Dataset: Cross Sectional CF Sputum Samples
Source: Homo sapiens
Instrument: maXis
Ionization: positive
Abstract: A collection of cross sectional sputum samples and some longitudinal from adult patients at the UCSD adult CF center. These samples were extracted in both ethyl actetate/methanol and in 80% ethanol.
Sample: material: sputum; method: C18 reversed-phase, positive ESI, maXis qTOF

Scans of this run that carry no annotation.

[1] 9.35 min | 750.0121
117.0896[116]
151.1524[109]
155.0906[127]
161.1167[139]
175.1119[121]
184.0738[999]
185.0744[198]
188.1038[116]
199.1168[122]
361.2738[140]
363.2881[157]
605.5490[181]
606.5486[276]
607.5429[171]
612.5278[142]
746.5975[325]
747.5993[250]
748.5119[142]

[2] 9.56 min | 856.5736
121.1028[113]
184.0737[999]
185.0788[116]
240.2490[116]
283.0231[203]
285.0034[146]
302.8149[124]
305.9865[194]
459.2759[130]
487.3099[120]
577.5199[146]
620.4202[120]
670.6193[118]
769.4737[144]
796.5009[146]
852.8427[115]
854.6934[223]
856.5759[944]

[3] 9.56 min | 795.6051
146.9814[106]
184.0726[999]
185.0790[110]
186.0786[70]
324.7816[72]
339.2939[76]
340.2947[97]
459.2480[87]
587.5247[89]
606.5446[90]
607.5532[104]
733.5128[163]
733.5959[68]
734.5209[81]
735.5276[126]
736.5369[123]
793.5855[68]
795.6058[183]

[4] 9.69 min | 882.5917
88.0477[134]
147.0096[144]
184.0720[265]
225.9620[111]
283.0206[239]
295.9706[107]
305.9794[188]
389.3633[109]
456.1932[130]
459.1063[109]
520.8467[128]
567.8558[144]
573.4689[113]
596.8768[109]
606.5611[118]
768.5764[130]
819.6022[122]
882.5896[999]

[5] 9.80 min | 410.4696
90.9757[78]
109.1060[88]
135.0040[90]
149.0603[66]
154.0451[65]
160.0310[64]
174.0455[59]
184.0755[77]
186.2178[70]
223.1019[79]
252.8803[81]
259.2998[77]
266.1369[75]
295.1259[59]
309.1922[59]
343.2311[62]
348.2477[54]
410.4691[999]

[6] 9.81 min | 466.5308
98.9839[353]
120.0332[170]
139.1092[177]
155.0105[190]
176.0654[187]
184.8882[173]
201.0461[241]
216.9189[150]
233.0808[190]
239.1440[146]
242.2435[184]
249.2863[217]
268.9593[160]
333.1823[146]
341.3327[184]
397.1916[153]
406.2318[200]
466.5331[999]

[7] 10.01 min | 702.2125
223.0621[507]
224.0659[494]
225.0418[254]
285.0128[331]
299.0628[999]
340.2882[265]
355.0696[734]
356.0689[598]
357.0619[329]
359.0268[342]
360.0353[308]
361.0226[308]
371.1035[630]
372.1012[306]
373.0810[197]
429.0882[265]
430.0833[193]
431.0787[245]

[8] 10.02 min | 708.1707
133.0840[598]
134.9996[589]
147.1132[526]
184.0749[999]
220.9547[642]
226.0604[535]
268.9987[526]
276.0443[740]
299.1066[562]
300.0518[598]
356.0608[910]
358.0730[553]
361.0185[839]
373.0931[598]
410.4944[544]
531.2597[589]
704.8257[571]
708.1651[687]

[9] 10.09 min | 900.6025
146.9081[103]
184.0702[319]
263.8556[111]
334.8318[105]
355.9428[103]
372.1795[103]
407.9284[126]
464.8093[113]
491.9548[135]
520.5100[128]
573.4760[103]
574.5342[135]
627.5209[173]
757.5594[109]
829.7104[113]
832.5989[126]
856.4572[139]
900.6020[999]

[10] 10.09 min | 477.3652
104.0112[658]
109.0022[658]
135.0041[670]
149.9548[506]
179.0666[746]
182.0583[696]
184.8848[822]
185.8897[645]
196.9086[696]
243.0610[619]
251.0408[658]
311.1248[632]
337.1073[569]
343.2245[746]
360.0614[721]
429.2999[797]
470.6907[999]
475.2864[822]

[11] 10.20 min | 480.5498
80.9455[73]
101.0605[68]
110.1072[67]
134.9950[61]
182.9017[59]
184.8966[83]
215.8256[58]
230.9857[67]
242.2902[79]
243.2845[68]
246.8539[57]
296.8979[58]
298.3108[66]
313.1656[66]
337.1095[56]
441.2487[58]
441.2938[306]
480.5497[999]

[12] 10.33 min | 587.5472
85.1013[95]
90.9740[119]
112.0915[85]
138.9102[109]
162.9947[115]
167.0435[112]
168.0765[107]
177.0907[84]
180.8965[101]
184.0759[90]
190.0172[117]
216.9232[130]
217.9248[85]
245.1143[96]
255.0572[92]
281.9013[100]
441.2968[126]
587.5516[999]
